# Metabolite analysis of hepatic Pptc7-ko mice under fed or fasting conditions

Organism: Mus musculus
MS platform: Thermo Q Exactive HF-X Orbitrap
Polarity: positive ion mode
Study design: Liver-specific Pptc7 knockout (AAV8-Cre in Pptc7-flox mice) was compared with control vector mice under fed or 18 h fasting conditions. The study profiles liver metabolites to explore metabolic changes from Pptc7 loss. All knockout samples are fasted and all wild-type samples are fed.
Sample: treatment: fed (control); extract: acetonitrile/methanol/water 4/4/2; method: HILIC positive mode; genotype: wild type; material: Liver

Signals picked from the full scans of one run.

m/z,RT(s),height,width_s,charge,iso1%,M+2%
812.5441,454,2.5e6,8,-,-,-
685.4357,454,1.6e6,23,1,46,11
344.9844,454,1.5e6,14,1,10,-
813.6838,454,9.4e5,10,1,53,-
304.0080,454,7.3e5,15,-,-,-
146.0924,454,3.6e5,3,-,-,-
859.5277,454,3.2e5,6,-,-,-
302.1962,454,3.0e5,11,-,-,-
726.4633,454,2.4e5,8,-,-,-
360.9583,454,2.4e5,14,-,-,-
808.5133,454,1.8e6,8,-,-,-
372.3108,454,1.2e6,8,1,22,-
784.5155,454,6.9e5,8,1,49,-
810.5271,454,6.2e5,8,1,43,-
342.2637,454,5.4e5,3,-,-,-
426.9874,454,4.5e5,14,-,-,-
785.6510,454,3.4e5,9,-,-,-
788.6695,454,2.7e5,9,1,37,-
835.6652,454,2.4e5,6,-,-,-
100.0874,455,6.0e5,11,-,-,-
105.9960,455,2.5e5,16,-,-,-
152.0567,457,5.3e5,7,-,-,-
398.2415,457,3.9e5,31,-,-,-
174.0387,457,3.3e5,8,-,-,-
256.2998,457,2.9e5,43,-,-,-
481.2257,458,4.4e5,3,-,-,-
162.1489,458,8.4e5,5,-,-,-
79.9903,458,3.3e5,32,-,-,-
701.5589,458,2.7e5,11,1,42,-
725.5571,459,7.9e5,14,-,-,-
344.2795,459,3.0e5,12,-,-,-
266.0311,459,5.8e5,7,-,-,-
307.0076,459,4.8e5,7,-,-,-
389.0105,459,3.2e5,7,-,-,-
343.1363,459,2.7e5,5,-,-,-
107.9672,460,1.1e6,31,-,-,-
231.0216,460,7.6e5,7,-,-,-
148.9934,460,7.3e5,30,-,-,-
202.9692,460,7.2e5,17,-,-,-
247.1666,460,7.1e5,30,-,-,-
284.9723,460,6.2e5,17,-,-,-
120.9665,460,5.7e5,17,-,-,-
155.1179,460,5.1e5,5,-,-,-
351.0013,460,4.6e5,16,-,-,-
190.0450,460,4.5e5,7,-,-,-
150.0914,460,4.4e5,5,-,-,-
164.9925,460,3.7e5,7,-,-,-
313.0245,460,3.2e5,7,-,-,-
250.0537,460,3.0e5,7,-,-,-
271.9728,460,3.0e5,16,-,-,-
123.9409,460,2.8e5,31,-,-,-
650.4390,460,2.7e5,3,-,-,-
164.0069,460,2.4e5,10,-,-,-
291.0300,460,2.4e5,7,-,-,-
268.9984,461,2.6e6,16,1,7,-
105.0427,461,2.3e6,34,-,-,-
269.9661,461,2.5e5,9,-,-,-
143.1180,462,6.7e5,12,-,-,-
162.0087,462,5.2e5,13,-,-,-
179.0352,462,1.1e6,12,-,-,-
112.0873,462,9.1e5,13,-,-,-
196.1445,462,5.4e5,5,-,-,-
267.9679,462,2.4e5,13,-,-,-
236.1757,463,4.2e5,20,-,-,-
146.1176,463,2.5e5,13,-,-,-
125.1075,464,3.9e5,30,-,-,-
448.3416,464,1.5e6,5,1,31,-
124.0871,464,8.7e5,14,-,-,-
454.3892,464,7.9e5,3,-,-,-
292.9919,464,5.1e5,5,-,-,-
374.9950,464,3.9e5,4,-,-,-
456.4051,464,3.5e5,3,-,-,-
111.0920,465,1.7e6,8,1,6,-
820.6001,465,1.5e6,4,1,57,18
217.0059,465,8.3e5,11,-,-,-
236.0379,465,6.3e5,12,-,-,-
299.0089,465,5.8e5,12,-,-,-
123.1170,465,3.8e5,5,-,-,-
159.1511,465,3.8e5,5,-,-,-
253.2386,465,2.6e5,13,-,-,-
473.2647,466,3.2e6,22,1,26,5
446.3260,466,1.4e6,3,1,28,-
112.0509,466,1.1e6,7,-,-,-
452.3736,466,1.1e6,3,1,29,-
244.0928,466,9.7e5,5,1,10,-
450.3580,466,8.3e5,4,1,32,-
266.0747,466,6.7e5,7,-,-,-
115.1233,466,3.8e5,33,-,-,-
541.3484,466,3.7e5,3,-,-,-
87.0922,466,3.6e5,6,-,-,-
145.0972,466,3.4e5,4,-,-,-
219.9804,466,3.0e5,8,-,-,-
307.0250,466,2.6e5,11,-,-,-
166.0723,466,1.7e6,8,-,-,-
124.0871,467,8.6e5,3,-,-,-
323.0025,467,5.3e5,10,-,-,-
168.1495,467,5.2e5,20,-,-,-
318.3001,467,4.2e5,34,-,-,-
302.1458,467,3.9e5,6,-,-,-
202.1801,467,2.5e5,25,-,-,-
